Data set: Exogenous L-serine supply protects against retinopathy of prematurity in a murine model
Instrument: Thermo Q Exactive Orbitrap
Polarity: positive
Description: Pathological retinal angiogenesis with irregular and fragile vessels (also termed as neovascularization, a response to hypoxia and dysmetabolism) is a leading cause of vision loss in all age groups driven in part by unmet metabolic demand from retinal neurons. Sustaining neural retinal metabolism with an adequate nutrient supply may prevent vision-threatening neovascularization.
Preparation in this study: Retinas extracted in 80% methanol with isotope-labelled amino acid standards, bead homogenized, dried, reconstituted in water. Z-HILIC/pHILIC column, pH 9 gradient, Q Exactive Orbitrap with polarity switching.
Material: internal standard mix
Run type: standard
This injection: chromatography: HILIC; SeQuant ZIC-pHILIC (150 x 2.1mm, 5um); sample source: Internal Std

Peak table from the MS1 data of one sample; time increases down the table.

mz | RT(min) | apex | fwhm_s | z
298.902 | 14.66 | 1.9e4 | 119 | -
229.143 | 14.66 | 8.1e3 | 632 | -
357.146 | 14.66 | 6.4e3 | 39 | -
296.961 | 14.68 | 7.2e3 | 69 | -
164.128 | 14.71 | 7.9e3 | 98 | -
187.144 | 14.71 | 6.3e3 | 91 | -
145.013 | 14.73 | 2.8e4 | 19 | -
170.092 | 14.73 | 6.4e3 | 47 | -
161.184 | 14.75 | 8.9e3 | 148 | -
163.075 | 14.75 | 7.6e3 | 257 | -
164.136 | 14.75 | 6.9e3 | 65 | -
200.073 | 14.75 | 6.9e3 | 48 | -
124.112 | 14.75 | 6.3e3 | 18 | -
231.065 | 14.78 | 7.1e3 | 29 | -
213.073 | 14.78 | 6.6e3 | 15 | -
137.107 | 14.78 | 6.3e3 | 34 | -
78.985 | 14.80 | 7.3e3 | 58 | -
147.076 | 14.80 | 6.9e3 | 8 | -
224.048 | 14.80 | 6.3e3 | 40 | -
464.080 | 14.82 | 4.3e4 | 8 | 1
172.042 | 14.82 | 1.1e4 | 275 | -
486.062 | 14.82 | 9.8e3 | 7 | -
146.948 | 14.82 | 9.6e3 | 11 | -
242.105 | 14.82 | 7.2e3 | 106 | -
179.977 | 14.82 | 6.3e3 | 46 | -
292.120 | 14.82 | 6.3e3 | 51 | -
537.098 | 14.85 | 1.2e4 | 12 | -
146.165 | 14.85 | 1.2e4 | 163 | -
206.024 | 14.85 | 9.5e3 | 99 | -
175.144 | 14.87 | 6.6e3 | 57 | -
98.060 | 14.89 | 7.7e3 | 282 | -
156.102 | 14.89 | 7.2e3 | 76 | -
136.950 | 14.89 | 6.9e3 | 32 | -
601.194 | 14.91 | 9.5e3 | 25 | -
331.063 | 14.96 | 7.1e3 | 112 | -
73.065 | 14.96 | 7.1e3 | 34 | -
113.054 | 14.96 | 6.8e3 | 112 | -
185.117 | 14.98 | 7.2e3 | 66 | -
158.915 | 14.98 | 6.7e3 | 11 | -
103.087 | 15.03 | 1.8e4 | 23 | -
288.275 | 15.03 | 8.5e3 | 154 | -
89.071 | 15.07 | 1.1e4 | 69 | -
111.081 | 15.07 | 6.4e3 | 55 | -
145.014 | 15.10 | 2.6e4 | 18 | -
750.561 | 15.10 | 7.6e3 | 112 | -
160.901 | 15.10 | 6.9e3 | 74 | -
153.091 | 15.10 | 6.6e3 | 39 | -
124.112 | 15.10 | 6.5e3 | 10 | -
222.024 | 15.12 | 6.5e3 | 196 | -
311.261 | 15.12 | 6.4e3 | 25 | -
225.195 | 15.12 | 6.4e3 | 59 | -
78.364 | 15.14 | 6.1e3 | 59 | -
240.004 | 15.17 | 9.4e3 | 109 | -
256.948 | 15.19 | 2.4e4 | 22 | -
190.050 | 15.19 | 2.1e4 | 186 | -
261.903 | 15.19 | 1.5e4 | 18 | -
252.996 | 15.19 | 6.2e3 | 29 | -
283.885 | 15.21 | 9.0e3 | 19 | -
154.133 | 15.21 | 6.9e3 | 35 | -
399.346 | 15.24 | 6.8e3 | 62 | -
191.110 | 15.26 | 6.5e3 | 36 | -
83.086 | 15.26 | 6.2e3 | 15 | -
618.072 | 15.28 | 8.0e3 | 22 | -
84.735 | 15.28 | 6.4e3 | 88 | -
200.008 | 15.28 | 6.1e3 | 55 | -
191.073 | 15.30 | 8.0e3 | 62 | -
290.145 | 15.30 | 6.5e3 | 10 | -
74.109 | 15.33 | 9.2e3 | 10 | -
145.013 | 15.35 | 2.3e4 | 8 | -
262.139 | 15.35 | 7.7e3 | 10 | -
200.073 | 15.37 | 6.8e3 | 44 | -
523.997 | 15.40 | 7.0e3 | 10 | -
115.075 | 15.44 | 8.9e3 | 153 | -
264.085 | 15.51 | 7.2e3 | 24 | -
316.284 | 15.54 | 6.7e3 | 66 | -
78.364 | 15.54 | 6.1e3 | 14 | -
304.161 | 15.56 | 1.2e4 | 11 | -
116.082 | 15.56 | 7.3e3 | 269 | -
145.014 | 15.58 | 2.7e4 | 8 | -
74.108 | 15.58 | 1.1e4 | 42 | -
299.019 | 15.58 | 8.1e3 | 18 | -
118.123 | 15.60 | 6.7e3 | 43 | -
148.096 | 15.60 | 6.6e3 | 43 | -
366.040 | 15.63 | 5.1e4 | 10 | 1
297.021 | 15.63 | 4.2e4 | 154 | -
276.071 | 15.63 | 3.2e4 | 7 | -
258.060 | 15.63 | 1.9e4 | 8 | -
388.022 | 15.63 | 1.8e4 | 10 | -
126.128 | 15.63 | 1.7e4 | 168 | -
382.014 | 15.63 | 1.4e4 | 10 | -
401.049 | 15.63 | 1.4e4 | 7 | -
423.031 | 15.63 | 8.8e3 | 6 | -
184.060 | 15.63 | 6.6e3 | 144 | -
259.190 | 15.63 | 6.5e3 | 126 | -
194.044 | 15.65 | 3.6e4 | 10 | -
212.055 | 15.65 | 2.6e4 | 8 | -
84.045 | 15.65 | 2.1e4 | 13 | -
286.055 | 15.65 | 1.8e4 | 10 | -
73.065 | 15.65 | 1.1e4 | 43 | -
147.112 | 15.65 | 1.0e4 | 164 | -
